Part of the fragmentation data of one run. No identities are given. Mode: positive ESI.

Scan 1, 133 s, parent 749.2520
# Large (30-100%)
749.2492
# Small (0-10%)
115.0106 147.0556 157.0261 173.0270 199.0593 211.0407 217.0661 229.0472 280.0884 287.0638 295.1053 297.1068 305.0734 333.0631 335.0957 467.1456 468.1448 486.1786 603.1857 605.2033 606.2032 617.2117 657.2092 658.2086 675.2360 731.2459 746.3516

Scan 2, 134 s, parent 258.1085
# Large (30-100%)
132.0188 160.0526 187.0662 241.0810 256.0816
# Medium (10-30%)
130.0400 132.0557 142.0410 144.0564 158.0371 184.0540 212.0527
# Small (0-10%)
115.0270 118.0385 146.0361 161.0560 162.0331 168.0582 169.0536 188.0686 189.0574 197.0874 198.0346 213.0516 213.0843 216.0714 229.0789 242.0862

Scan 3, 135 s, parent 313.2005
# Large (30-100%)
313.2000
# Medium (10-30%)
222.1561
# Small (0-10%)
110.0406 123.0646 129.0760 137.0845 144.0535 151.0642 152.0708 153.0785 165.0801 166.0272 166.0885 185.0757 190.0352 193.1523 208.0639 210.1401 221.1478 223.1605 235.1622 240.0840 243.1171 244.1189 251.1639 294.1600 311.1362 311.1715

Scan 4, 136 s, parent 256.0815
# Large (30-100%)
256.0812
# Medium (10-30%)
162.0320
# Small (0-10%)
106.0367 107.0203 116.0231 120.0189 130.0403 132.0194 132.0558 134.0353 135.0186 137.0335 144.0563 146.0370 158.0378 160.0518 163.0362 165.0478 168.0571 184.0557 187.0652 212.0512 215.0645 216.0710 239.0573 241.0579 242.0628 242.0858

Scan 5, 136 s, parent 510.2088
# Large (30-100%)
130.0247 145.0369 177.0121 199.0509
# Medium (10-30%)
99.0263 195.0248 256.0781 274.0899
# Small (0-10%)
91.9878 127.0240 129.0781 153.0435 177.9946 179.0081 181.0414 197.1100 200.0517 201.0705 211.0526 215.1212 217.0740 231.0248 257.0603 278.1287 288.0515 288.1068 306.0642 324.0747

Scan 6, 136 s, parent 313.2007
# Large (30-100%)
313.1996
# Medium (10-30%)
222.1548
# Small (0-10%)
70.0330 84.0509 86.0664 97.9961 112.0554 123.0686 137.0813 144.0577 151.0628 152.0701 159.0636 166.0831 175.0965 185.0798 195.0959 213.1057 221.1450 223.1602 233.0722 235.1050 243.1157 251.1590 253.0827 270.1435 284.0536 295.1584

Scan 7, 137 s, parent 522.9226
# Large (30-100%)
129.0762 173.0707 187.0872 201.0664 226.1378
# Medium (10-30%)
70.0326 84.0502 102.0271 115.0594 155.0584 202.0694 209.0735 227.1430 272.1095 297.1781 355.1850 408.2179 455.2298 497.2659
# Small (0-10%)
116.0433 141.0773 145.0415 169.0765 188.0916 195.0969 228.1144 266.1338 400.2120

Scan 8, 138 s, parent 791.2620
# Large (30-100%)
791.2630
# Medium (10-30%)
144.0571 173.0847
# Small (0-10%)
129.0765 145.0548 173.0195 174.0888 415.1694 489.1949 509.1591 527.1783 622.0273 622.2504 623.0316 659.2205 660.1992 773.2411 773.2820

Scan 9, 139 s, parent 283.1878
# Large (30-100%)
283.1884
# Medium (10-30%)
213.1056 222.1553
# Small (0-10%)
84.0493 105.0400 110.0443 123.0657 132.0535 137.0804 144.0568 146.0362 151.0635 152.0717 153.0785 160.0515 166.0911 193.1143 193.1502 195.0548 214.1053 221.1464 223.1606 224.1673 235.1614 239.0649 239.1143 255.1353 257.0752

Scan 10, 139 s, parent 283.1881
# Large (30-100%)
283.1880
# Medium (10-30%)
213.1060 222.1541
# Small (0-10%)
70.0312 105.0441 110.0442 116.0447 123.0649 127.0079 129.0768 137.0839 144.0559 146.0372 148.0538 151.0632 152.0704 166.0895 179.0967 180.0877 193.1167 193.1487 195.0578 195.0883 214.1084 221.1466 223.1599 235.1622 239.0692

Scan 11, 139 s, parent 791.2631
# Large (30-100%)
791.2623
# Medium (10-30%)
144.0568 173.0855
# Small (0-10%)
129.0739 145.0591 189.0684 213.0702 232.0889 295.1055 296.1063 305.0747 353.1194 395.1039 430.1529 509.1614 527.1724 622.0348 645.1983 659.2140 660.2166 674.1846 772.3970 773.2529 774.2443 775.2810 788.3848 789.3505 789.3990

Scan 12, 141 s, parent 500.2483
# Large (30-100%)
70.0317 86.0667 129.0770 226.1372 314.1222 443.7039 444.2074
# Medium (10-30%)
84.0496 102.0258 116.0446 171.0891 183.1301 195.0914 201.0690 211.1270 213.0680 215.1212 217.0656 296.1090 341.1729 355.1878 444.7092 484.2364 500.2458
# Small (0-10%)
155.0570 185.0726 240.1194 337.1756

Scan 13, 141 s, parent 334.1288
# Large (30-100%)
146.0361 188.0502
# Medium (10-30%)
159.0690 170.0373 225.0849
# Small (0-10%)
70.0328 84.0133 84.0499 105.0424 110.0440 118.0391 129.0763 130.0350 132.0565 144.0574 145.0588 147.0400 156.0540 160.0548 171.0447 178.0640 185.0781 189.0527 205.0775 226.0865 271.0934 279.0790 318.1314

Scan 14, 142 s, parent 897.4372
# Large (30-100%)
312.1800 586.2459 897.4387
# Medium (10-30%)
215.1221 313.1847 587.2475
# Small (0-10%)
129.0751 186.1018 195.0922 213.0694 314.1198 345.1647 370.1628 409.1755 427.2134 435.1882 453.1989 471.2137 528.2581 568.2303 569.2403 588.2520 644.0104 665.2897 683.2958 684.3075 798.3580 879.4391

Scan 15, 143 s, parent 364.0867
# Large (30-100%)
261.0177
# Medium (10-30%)
262.0204 320.0949
# Small (0-10%)
168.9729 207.9880 263.0141 277.0139 286.9983 305.0096 321.0988

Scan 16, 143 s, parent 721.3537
# Large (30-100%)
129.0767 464.2095 721.3542
# Medium (10-30%)
133.0352 185.0743 280.1122 337.1760 447.1859 465.2074
# Small (0-10%)
102.0265 186.0785 226.1376 240.1125 281.1223 314.1418 315.1823 316.1862 332.1475 355.1801 367.1531 377.1359 391.1892 415.2233 424.2145 442.2177 457.1957 589.2979 592.3047

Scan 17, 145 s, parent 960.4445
# Large (30-100%)
315.1802 942.4308 943.4355 960.4408
# Medium (10-30%)
944.4336
# Small (0-10%)
112.0597 157.0869 184.0985 284.1260 298.1547 313.1577 316.1857 324.1391 340.1747 341.1587 384.1763 423.2056 440.2338 503.1996 505.2017 788.3478 841.4562 898.4417 925.3890 926.4106 942.3217 945.4439 957.4681

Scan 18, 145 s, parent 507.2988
# Large (30-100%)
86.0292 120.0542 131.0563 149.0674 227.1216 245.1331 272.1580
# Medium (10-30%)
70.0323 84.0500 102.0246 110.0426 114.0283 116.0437 129.0776 130.0232 141.0437 182.0235 185.0748 213.0711 246.1301 249.1055 255.1300 263.1422 277.1048 375.2178 393.2224 489.2829 507.2923

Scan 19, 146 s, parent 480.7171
# Large (30-100%)
70.0321 112.0595 155.0591 184.0970 191.0287 212.0848 295.1271 315.1802 324.1325 341.1630 366.1671 412.2391 422.2241 440.2357
# Medium (10-30%)
173.0705 195.0934 269.1102 280.1177 285.1417 296.1377 298.1528 313.1396 316.1806 340.1801 384.1800 413.2408 423.2213 441.2384

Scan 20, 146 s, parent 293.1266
# Large (30-100%)
105.0416 293.1263
# Medium (10-30%)
144.0565 189.0569
# Small (0-10%)
77.0058 79.0228 84.0501 103.0260 105.0179 106.0457 107.0525 110.0409 120.0549 127.0049 129.0772 136.0491 143.0475 144.0300 145.0587 164.0487 167.0690 172.0249 185.0822 190.0556 220.1131 228.1311 248.1113 291.1581

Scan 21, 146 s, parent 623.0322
# Large (30-100%)
540.0034 623.0305
# Medium (10-30%)
393.9637 415.9659 455.9832 475.9875 477.9845 558.0151
# Small (0-10%)
289.9274 329.9464 331.9445 351.9501 373.9548 413.9702 457.9783 541.0077

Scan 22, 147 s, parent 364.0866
# Large (30-100%)
261.0170
# Medium (10-30%)
84.0507 129.0756 144.0575 156.0539 262.0181 320.0959
# Small (0-10%)
70.0334 84.0142 95.0321 105.0389 110.0429 120.0528 127.0063 136.0538 159.0680 169.1093 185.0780 187.0942 201.1018 211.1565 250.0645 263.0150 277.0139 291.1361 319.1266 321.0959 348.1002

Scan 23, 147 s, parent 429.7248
# Large (30-100%)
70.0329 86.0668 129.0768 186.1029 201.1058 229.1008 283.1628 402.2262
# Medium (10-30%)
72.0483 84.0505 110.0431 155.0579 156.0541 181.0772 183.0921 187.0868 215.0840 221.0840 248.1452 305.1731 403.2338
# Small (0-10%)
102.0272 157.1122 159.0694 209.0709 231.1109 272.1522 284.1622

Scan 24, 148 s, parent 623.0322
# Large (30-100%)
477.9853 540.0040 623.0306
# Medium (10-30%)
393.9629 413.9689 415.9669 455.9823 475.9891 541.0062 558.0131
# Small (0-10%)
289.9293 290.9133 311.9335 331.9417 351.9492 457.9790

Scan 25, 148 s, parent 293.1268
# Large (30-100%)
105.0412 144.0570
# Medium (10-30%)
145.0596 227.1358
# Small (0-10%)
93.0143 95.0284 97.0460 103.0258 110.0438 117.0420 118.0381 121.0439 123.0663 130.0417 132.0526 134.0474 143.0495 144.0342 149.0346 161.0503 162.0422 176.0365 185.0528 189.0561 228.1358 234.0865 279.1566 293.1281

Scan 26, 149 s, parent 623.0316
# Large (30-100%)
477.9850 540.0033 623.0311
# Medium (10-30%)
393.9634 413.9694 415.9652 455.9819 475.9890 558.0135
# Small (0-10%)
125.9655 269.9242 289.9302 291.9259 331.9417 351.9508 353.9445 457.9782 541.0037

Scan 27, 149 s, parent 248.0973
# Large (30-100%)
144.0566
# Medium (10-30%)
86.0659 109.9969 145.0607
# Small (0-10%)
70.0335 87.0674 96.0161 97.9945 105.0411 106.0444 115.0290 116.0060 117.0434 124.0126 126.1008 127.0258 130.0415 131.0567 132.0725 135.0685 143.0497 145.0392 156.0768 157.0501 166.0630 167.0476 184.0775 202.0873

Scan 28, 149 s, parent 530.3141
# Large (30-100%)
70.0331 129.0770 169.1117 187.1245 197.1095 215.1202 280.1527 298.1623
# Medium (10-30%)
84.0506 86.0670 110.0422 116.0450 136.0514 170.1163 185.0746 187.0868 198.1089 201.1077 217.0997 226.1345 254.1349 281.1569 299.1692 383.2587 530.3140
# Small (0-10%)
130.0245 173.0731 393.2430

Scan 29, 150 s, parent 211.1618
# Large (30-100%)
83.0299 141.0773 144.0559 153.1153 211.1626
# Medium (10-30%)
84.9296 105.0397 143.0478
# Small (0-10%)
70.0326 79.0232 91.0269 111.0291 117.0326 121.0351 123.0660 128.0348 137.0812 139.0290 141.0424 142.0418 145.0637 155.0352 167.0216 167.0606 185.0489

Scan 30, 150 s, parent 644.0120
# Large (30-100%)
187.0877
# Medium (10-30%)
70.0334 229.1389
# Small (0-10%)
84.0490 115.0587 129.0761 169.0754 169.1111 185.0746 188.0891 189.0946 197.1084 203.0819 227.0849 231.0819 240.1111 242.0961 300.1056 318.1148 355.1883 365.1689 369.1677 399.1847 425.1953 496.2339 580.6157 642.3807 644.0118

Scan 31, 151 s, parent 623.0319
# Large (30-100%)
477.9851 540.0039 623.0316
# Medium (10-30%)
393.9619 455.9840 475.9889 558.0159
# Small (0-10%)
289.9330 331.9432 351.9508 395.9602 413.9726 415.9644 457.9771 541.0076

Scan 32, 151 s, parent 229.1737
# Large (30-100%)
86.0301 98.0303 160.0535
# Medium (10-30%)
70.0334 105.0417 115.0607 132.0209 132.0556 144.0567 170.0753
# Small (0-10%)
79.0227 84.9292 91.0214 95.0301 95.0532 99.0359 117.0424 118.0365 140.0253 142.0433 143.0616 150.0787 168.0578 172.0488 177.0232 186.1095 199.0640 212.0883

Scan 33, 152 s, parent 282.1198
# Large (30-100%)
119.0224 123.0179 212.0752
# Medium (10-30%)
101.0311 136.0511 147.0199 148.0531 165.0329 213.0767 218.1000 236.1104
# Small (0-10%)
91.0248 95.0189 105.0424 107.0209 110.0441 120.0267 120.0546 121.0385 137.0349 158.0496 162.0696 173.0738 177.0678 190.1016 201.0705 219.1015 237.1136

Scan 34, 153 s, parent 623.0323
# Large (30-100%)
477.9839 540.0034 623.0328
# Medium (10-30%)
393.9629 455.9816 475.9896 558.0157
# Small (0-10%)
289.9311 331.9439 351.9504 395.9604 413.9695 415.9661 457.9836 478.9858 541.0047

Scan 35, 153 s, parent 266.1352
# Large (30-100%)
192.1297
# Medium (10-30%)
121.0500 122.0460 136.0614 151.0251 164.0594 193.1328
# Small (0-10%)
80.0177 95.0315 105.0415 109.0486 117.0413 120.0524 134.0458 139.0622 144.0574 145.0426 149.0742 150.0409 152.0565 153.0303 165.0602 174.0602 204.0862 220.1248 238.1378 251.1618 261.0544

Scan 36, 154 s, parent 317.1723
# Large (30-100%)
105.0411 181.1141 315.2144 317.1739
# Medium (10-30%)
95.0303 111.0262 211.1227 213.1075 223.1276 256.1394
# Small (0-10%)
70.0327 84.0521 86.0670 110.0423 120.0533 130.0379 144.0605 145.0606 153.0440 162.0366 165.1182 175.0964 185.0773 215.0992 254.0755 258.1059 259.1483 315.1529

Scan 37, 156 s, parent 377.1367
# Large (30-100%)
243.0713 377.1363
# Medium (10-30%)
172.0656 244.0753
# Small (0-10%)
70.0330 110.0448 116.0441 129.0768 159.0702 173.0684 190.0774 198.0469 200.0625 201.0674 216.0594 217.0607 245.0751 316.1185 359.1259

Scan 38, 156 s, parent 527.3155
# Large (30-100%)
183.1284 211.1256
# Medium (10-30%)
70.0326 129.0764 147.0523 184.1322 187.0520 204.0795 227.0859 228.0945 317.1694 324.2149 527.3149
# Small (0-10%)
84.0491 86.0673 102.0268 116.0436 130.0239 159.0680 166.0322 183.0556 185.0770 185.1077 186.1032 187.0867 199.0903 212.1281 283.1613

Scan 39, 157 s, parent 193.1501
# Large (30-100%)
137.0818 193.1492
# Medium (10-30%)
95.0307
# Small (0-10%)
96.0396 105.0436 107.0261 122.0592 130.0309 133.0039 135.0193 135.0665 138.0856 140.0827 149.0482

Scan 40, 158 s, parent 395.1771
# Large (30-100%)
84.0127 130.0245 217.0632
# Medium (10-30%)
86.0669 88.0068 95.0304 110.0435 120.0545 136.0526 154.0267 159.0683 161.0770 171.0555 200.0356 393.1946
# Small (0-10%)
70.0317 84.0490 87.0245 102.0274 105.0404 129.0771 144.0568 166.0366 166.0691 181.0767 199.0495 213.1093 223.0916

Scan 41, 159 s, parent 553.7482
# Large (30-100%)
193.0443 212.0848 280.0949 295.1266 313.1371 505.2025 506.2069 548.2603
# Medium (10-30%)
70.0331 155.0593 173.0718 184.0970 269.1120 285.1385 296.1291 337.1412 346.1603 366.1690 384.1826 420.1812 423.2075 441.2203 459.2301 477.2423 485.2133 487.1999 503.2227 518.2466

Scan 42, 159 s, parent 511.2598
# Large (30-100%)
86.0658 129.0767 159.0684 183.0920 186.1033 187.0872 201.1037 229.1009 283.1637 402.2392 511.2587
# Medium (10-30%)
70.0339 102.0276 136.0526 166.0640 175.0987 183.1270 185.0745 199.0888 213.1085 281.0965 283.1165 328.1762 340.1907 341.1846 384.2132 411.2151 468.2484

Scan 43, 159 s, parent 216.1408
# Large (30-100%)
144.0567
# Medium (10-30%)
117.0450 143.0485 157.0529
# Small (0-10%)
74.0274 91.0234 94.9923 95.0192 102.0273 103.0246 105.0409 115.0280 128.0325 131.0254 133.0623 138.0301 142.0410 145.0574 155.0378 176.0471 187.1015 188.0122 214.1125

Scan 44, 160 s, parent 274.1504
# Large (30-100%)
105.0426 114.0270 142.0262
# Medium (10-30%)
84.0137 96.0134 123.0179 144.0543 160.0380 170.0396 203.0728 211.0695
# Small (0-10%)
68.0173 70.0337 84.0495 110.0425 117.0413 120.0591 125.9960 130.0408 131.0575 132.0437 145.0577 171.0407 171.0675 200.0393 214.1627 215.0653 274.1519

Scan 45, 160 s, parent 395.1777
# Large (30-100%)
84.0134 130.0242 164.0494
# Medium (10-30%)
70.0330 110.0436 129.0772 136.0499 137.9982 149.0072 154.0294 185.0758 217.0663 266.0883
# Small (0-10%)
86.0315 86.0664 105.0410 120.0541 137.0529 144.0574 159.0672 167.0945 187.0203 188.0528 202.0649 209.0858 252.0901 299.0912 301.1154

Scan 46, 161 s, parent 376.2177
# Large (30-100%)
114.0272 131.0566
# Medium (10-30%)
70.0323 84.0490 86.0296 86.0672 97.0356 110.0447 115.0492 116.0429 120.0563 129.0761 130.0413 130.0589 149.0693 170.0376 185.0769 186.0807 194.1458 197.1103 215.1205 226.1005 227.1208 228.1185 245.1306 359.1944 374.1673 376.2163

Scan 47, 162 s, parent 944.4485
# Large (30-100%)
944.4469
# Medium (10-30%)
315.1815
# Small (0-10%)
157.0846 159.0651 284.1284 298.1584 313.1426 316.1819 323.0621 324.1336 339.1906 341.1646 377.1374 412.2333 423.2105 438.1917 440.2380 441.2292 491.6962 505.2054 506.2006 588.2390 715.3419 816.3691 842.4373 927.4113 928.4227 942.4881

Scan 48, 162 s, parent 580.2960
# Large (30-100%)
70.0324 129.0763 159.0693 183.1286 211.1263 228.0965 256.0921 256.1286 261.1404 284.1262 385.1434 397.2171 472.1764 573.3118
# Medium (10-30%)
84.0508 86.0665 130.0403 160.0725 185.0735 244.1141 257.1817 285.1263 313.1518 315.1704 389.2423 412.2273 473.1821 574.3211

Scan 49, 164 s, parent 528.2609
# Large (30-100%)
70.0329 112.0597 315.1817 324.1360 341.1593 505.2038
# Medium (10-30%)
84.0493 86.0660 110.0422 129.0771 136.0492 147.0531 157.0854 159.0692 166.0636 169.1109 183.1299 186.1018 213.1017 215.1200 223.0904 280.1161 295.1258 296.1391 316.1835 325.1419 337.1353 528.2593

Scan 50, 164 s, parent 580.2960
# Large (30-100%)
129.0764 159.0692 183.1290 211.1252 228.0957 256.0932 261.1411 284.1256 313.1537 397.2145 472.1773 573.3129
# Medium (10-30%)
70.0329 84.0498 86.0659 157.0529 256.1289 257.0946 257.1823 285.1264 298.1427 315.1692 385.1413 389.2439 412.2279 454.1663 553.2362 574.3159

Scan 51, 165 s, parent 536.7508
# Large (30-100%)
213.1056 222.1109 314.1492 337.1404 505.2011 527.7437 528.2463 536.7495
# Medium (10-30%)
70.0319 86.0664 112.0590 128.0575 129.0757 130.0723 159.0705 193.0438 195.0939 212.0855 256.1259 280.1133 284.1260 315.1518 420.1822 425.2322 438.1908 439.1995 443.2458 528.7479

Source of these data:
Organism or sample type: Xerocomellus mendocinensis
MS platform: impact HD
Sample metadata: setting: wild collected, mushroom festival, rural; material: mushroom fruiting body tissue; extract: methanol
Study: Mount Pisgah Mushrooms 2019 Samples
Repository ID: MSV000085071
